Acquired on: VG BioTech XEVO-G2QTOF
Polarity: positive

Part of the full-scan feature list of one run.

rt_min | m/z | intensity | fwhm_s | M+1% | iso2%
0.10 | 96.957 | 3.7e1 | 2 | - | -
0.11 | 97.972 | 1.4e2 | 3 | - | -
0.14 | 141.955 | 4.3e1 | 4 | - | -
0.17 | 97.967 | 6.7e1 | 3 | - | -
0.23 | 141.957 | 8.7e1 | 4 | - | -
0.30 | 97.967 | 9.1e1 | 3 | - | -
0.38 | 141.959 | 1.0e2 | 3 | - | -
0.44 | 97.969 | 7.9e1 | 5 | - | -
0.51 | 141.963 | 4.4e1 | 2 | - | -
0.52 | 97.971 | 5.5e1 | 2 | - | -
0.53 | 141.963 | 4.4e1 | 2 | - | -
0.58 | 97.967 | 5.9e1 | 2 | - | -
0.68 | 97.966 | 6.7e1 | 2 | - | -
0.73 | 110.009 | 6.1e2 | 3 | 13 | 22
0.76 | 66.017 | 1.1e2 | 2 | - | -
1.01 | 82.028 | 2.9e2 | 4 | - | -
1.36 | 82.028 | 4.2e2 | 6 | - | -
1.37 | 82.030 | 3.7e2 | 7 | - | -
1.37 | 244.090 | 8.9e1 | 8 | - | -
1.48 | 84.043 | 2.1e2 | 10 | - | -
1.49 | 84.046 | 8.9e1 | 8 | - | -
1.76 | 93.072 | 7.1e1 | 2 | - | -
1.77 | 91.054 | 1.1e2 | 3 | - | -
1.77 | 77.037 | 6.1e1 | 3 | - | -
1.80 | 123.071 | 4.1e1 | 3 | - | -
1.81 | 121.065 | 3.2e3 | 6 | - | -
1.81 | 138.092 | 1.6e2 | 2 | - | -
1.83 | 103.055 | 1.9e2 | 2 | - | -
1.83 | 77.041 | 9.5e1 | 5 | - | -
1.84 | 122.065 | 2.6e2 | 4 | - | -
2.03 | 91.055 | 8.8e1 | 1 | - | -
2.05 | 136.053 | 5.3e1 | 2 | - | -
2.06 | 151.075 | 1.1e3 | 3 | - | -
2.07 | 119.046 | 1.5e2 | 2 | - | -
2.24 | 163.042 | 7.4e1 | 4 | - | -
2.28 | 120.080 | 2.9e3 | 3 | - | -
2.67 | 178.060 | 1.3e2 | 5 | - | -
2.69 | 177.054 | 1.8e3 | 4 | - | -
2.69 | 117.034 | 4.5e2 | 4 | - | -
2.71 | 265.155 | 1.3e3 | 4 | - | -
2.71 | 145.028 | 8.0e2 | 4 | - | -
2.71 | 89.108 | 1.4e2 | 4 | - | -
2.71 | 266.163 | 1.6e2 | 6 | - | -
2.82 | 79.051 | 1.0e2 | 4 | - | -
2.83 | 135.080 | 3.8e3 | 5 | - | -
2.83 | 105.069 | 5.8e2 | 2 | - | -
2.84 | 103.052 | 1.4e2 | 4 | - | -
2.84 | 79.056 | 1.1e2 | 2 | - | -
2.85 | 137.086 | 2.4e1 | 3 | - | -
2.85 | 120.054 | 5.4e1 | 4 | - | -
2.86 | 152.105 | 8.0e1 | 3 | - | -
2.91 | 177.054 | 8.1e2 | 4 | - | -
2.91 | 145.029 | 3.4e2 | 4 | - | -
2.93 | 149.056 | 6.7e1 | 4 | - | -
3.10 | 164.043 | 1.1e3 | 2 | - | -
3.11 | 117.036 | 2.5e2 | 3 | - | -
3.16 | 89.037 | 8.2e1 | 6 | - | -
3.43 | 471.221 | 8.9e1 | 2 | - | -
3.43 | 471.236 | 2.3e2 | 2 | - | -
3.44 | 470.225 | 3.2e2 | 3 | - | -
3.53 | 147.044 | 4.4e2 | 4 | - | -
3.53 | 119.050 | 2.1e2 | 4 | - | -
3.78 | 85.027 | 4.5e1 | 6 | - | -
3.80 | 145.049 | 1.2e2 | 5 | - | -
3.92 | 303.050 | 2.5e3 | 4 | - | -
3.93 | 201.055 | 9.6e1 | 4 | - | -
3.93 | 137.024 | 9.5e1 | 3 | - | -
4.18 | 121.030 | 9.0e1 | 2 | - | -
4.19 | 287.055 | 2.3e3 | 4 | 18 | -
4.19 | 111.008 | 5.2e1 | 3 | - | -
4.24 | 137.023 | 4.1e1 | 3 | - | -
4.36 | 344.143 | 2.5e2 | 6 | - | -
4.37 | 177.053 | 6.2e2 | 4 | - | -
4.51 | 590.269 | 4.1e1 | 3 | - | -
4.52 | 577.303 | 8.6e1 | 3 | - | -
4.52 | 265.164 | 6.4e1 | 4 | - | -
4.53 | 576.284 | 8.6e1 | 3 | - | -
4.57 | 177.056 | 3.4e2 | 4 | - | -
4.58 | 592.221 | 8.5e1 | 5 | - | -
4.61 | 590.281 | 2.5e3 | 7 | 42 | -
4.61 | 283.170 | 6.7e2 | 2 | - | -
4.61 | 404.190 | 5.4e2 | 2 | - | -
4.61 | 171.080 | 3.9e2 | 4 | 10 | -
4.61 | 125.094 | 1.1e2 | 3 | - | -
4.61 | 247.150 | 8.5e1 | 2 | - | -
4.62 | 593.276 | 8.0e1 | 5 | - | -
4.64 | 554.247 | 7.0e1 | 6 | - | -
4.65 | 594.300 | 5.6e1 | 5 | - | -
4.73 | 281.157 | 8.4e1 | 3 | - | -
5.45 | 123.080 | 2.3e2 | 8 | - | -
5.45 | 125.095 | 2.0e2 | 6 | - | -
5.46 | 125.059 | 9.7e1 | 9 | - | -
5.46 | 281.155 | 6.7e1 | 8 | - | -
5.46 | 151.075 | 6.5e1 | 5 | - | -
5.48 | 169.085 | 1.8e3 | 9 | 16 | -
5.49 | 503.263 | 1.5e3 | 7 | 37 | -
5.49 | 485.251 | 9.1e2 | 8 | 32 | -
5.49 | 432.230 | 8.4e1 | 3 | - | -
5.50 | 317.172 | 1.5e2 | 4 | - | -
5.50 | 431.224 | 1.1e2 | 8 | - | -
5.50 | 566.220 | 6.3e1 | 7 | - | -
5.52 | 583.216 | 9.6e2 | 7 | - | -
5.52 | 467.238 | 4.6e2 | 7 | - | -
5.52 | 299.160 | 1.4e2 | 7 | - | -
5.52 | 547.210 | 1.2e2 | 7 | - | -
5.52 | 468.256 | 8.2e1 | 9 | - | -
5.59 | 123.079 | 2.9e2 | 5 | - | -
5.60 | 125.094 | 1.3e2 | 8 | - | -
5.84 | 169.086 | 1.9e3 | 6 | 12 | -
6.04 | 169.086 | 9.6e2 | 4 | - | -
6.04 | 485.253 | 7.0e2 | 4 | 23 | -
6.10 | 487.251 | 3.6e1 | 4 | - | -
6.25 | 169.087 | 1.2e2 | 2 | - | -
6.26 | 471.265 | 6.2e1 | 2 | - | -
6.27 | 551.221 | 6.5e1 | 2 | - | -
6.28 | 169.082 | 1.1e2 | 2 | - | -
6.28 | 551.238 | 6.9e1 | 2 | - | -
6.71 | 405.276 | 3.6e2 | 5 | - | -
6.72 | 423.289 | 1.9e3 | 4 | 31 | -
6.72 | 169.084 | 3.1e2 | 5 | - | -
6.85 | 155.084 | 6.8e1 | 12 | - | -
6.91 | 169.086 | 9.6e2 | 6 | - | -
6.91 | 265.158 | 8.1e2 | 8 | - | -
6.91 | 283.169 | 7.8e2 | 4 | - | -
6.91 | 123.080 | 2.4e2 | 7 | - | -
6.91 | 301.182 | 2.0e2 | 3 | - | -
6.91 | 434.230 | 6.8e1 | 11 | - | -
6.92 | 125.095 | 2.1e2 | 4 | - | -
6.92 | 171.080 | 1.7e2 | 7 | - | -
6.92 | 453.256 | 3.5e1 | 7 | - | -
7.24 | 263.141 | 7.9e1 | 4 | - | -
8.74 | 518.323 | 1.6e2 | 2 | - | -
9.08 | 337.274 | 7.1e2 | 5 | - | -
9.11 | 338.279 | 1.8e2 | 2 | - | -
9.18 | 109.103 | 7.8e1 | 7 | - | -
9.31 | 520.347 | 2.9e2 | 5 | - | -
9.31 | 184.073 | 1.1e2 | 4 | - | -
9.46 | 311.259 | 6.1e1 | 4 | - | -
9.55 | 311.262 | 6.2e1 | 8 | - | -
9.90 | 184.075 | 1.7e2 | 4 | - | -
10.41 | 624.245 | 7.3e1 | 3 | - | -
10.42 | 623.261 | 1.8e2 | 14 | - | -
10.61 | 624.265 | 9.9e1 | 1 | - | -
10.62 | 517.237 | 4.1e1 | 3 | - | -
10.63 | 605.253 | 6.3e1 | 1 | - | -
10.64 | 623.249 | 2.8e2 | 4 | - | -
10.78 | 606.250 | 1.8e2 | 3 | - | -
10.81 | 609.263 | 8.5e1 | 3 | - | -
11.02 | 639.272 | 7.2e2 | 2 | - | -
11.14 | 521.263 | 9.9e1 | 7 | - | -
11.14 | 504.242 | 5.9e1 | 9 | - | -
11.15 | 609.272 | 6.8e3 | 4 | - | -
11.18 | 561.232 | 4.0e1 | 5 | - | -
11.19 | 593.276 | 1.2e4 | 5 | - | -
11.19 | 534.257 | 2.6e3 | 7 | - | -
11.19 | 533.255 | 1.8e3 | 6 | - | -
11.24 | 477.263 | 5.4e1 | 4 | - | -
11.26 | 575.258 | 2.5e1 | 7 | - | -
11.44 | 459.213 | 1.1e2 | 3 | - | -
13.32 | 97.969 | 1.6e2 | 5 | - | -
13.40 | 141.957 | 1.5e2 | 3 | - | -
13.45 | 141.961 | 6.2e1 | 9 | - | -
13.46 | 97.969 | 1.8e2 | 3 | - | -
13.56 | 141.957 | 1.0e2 | 7 | - | -
13.66 | 141.957 | 1.3e2 | 2 | - | -
13.67 | 97.968 | 1.7e2 | 4 | - | -
13.70 | 141.957 | 1.1e2 | 3 | - | -
13.70 | 141.961 | 1.4e2 | 4 | - | -
13.74 | 97.971 | 1.8e2 | 8 | - | -
13.81 | 141.959 | 1.1e2 | 5 | - | -
13.83 | 100.932 | 2.8e1 | 3 | - | -
13.88 | 141.960 | 1.0e2 | 3 | - | -
13.95 | 97.967 | 1.0e2 | 4 | - | -
13.98 | 141.958 | 1.3e2 | 2 | - | -
14.07 | 97.969 | 1.6e2 | 6 | - | -
14.15 | 97.967 | 1.5e2 | 3 | - | -
14.25 | 97.964 | 4.2e1 | 4 | - | -
14.28 | 97.969 | 1.6e2 | 2 | - | -
14.32 | 97.966 | 1.0e2 | 2 | - | -
14.44 | 97.970 | 1.5e2 | 2 | - | -
14.47 | 141.957 | 6.2e1 | 3 | - | -
14.62 | 97.971 | 1.2e2 | 2 | - | -
14.73 | 141.961 | 9.8e1 | 5 | - | -
14.79 | 141.956 | 6.1e1 | 2 | - | -
14.79 | 96.960 | 4.4e1 | 6 | - | -
14.86 | 97.968 | 9.3e1 | 5 | - | -
14.89 | 97.973 | 6.2e1 | 4 | - | -
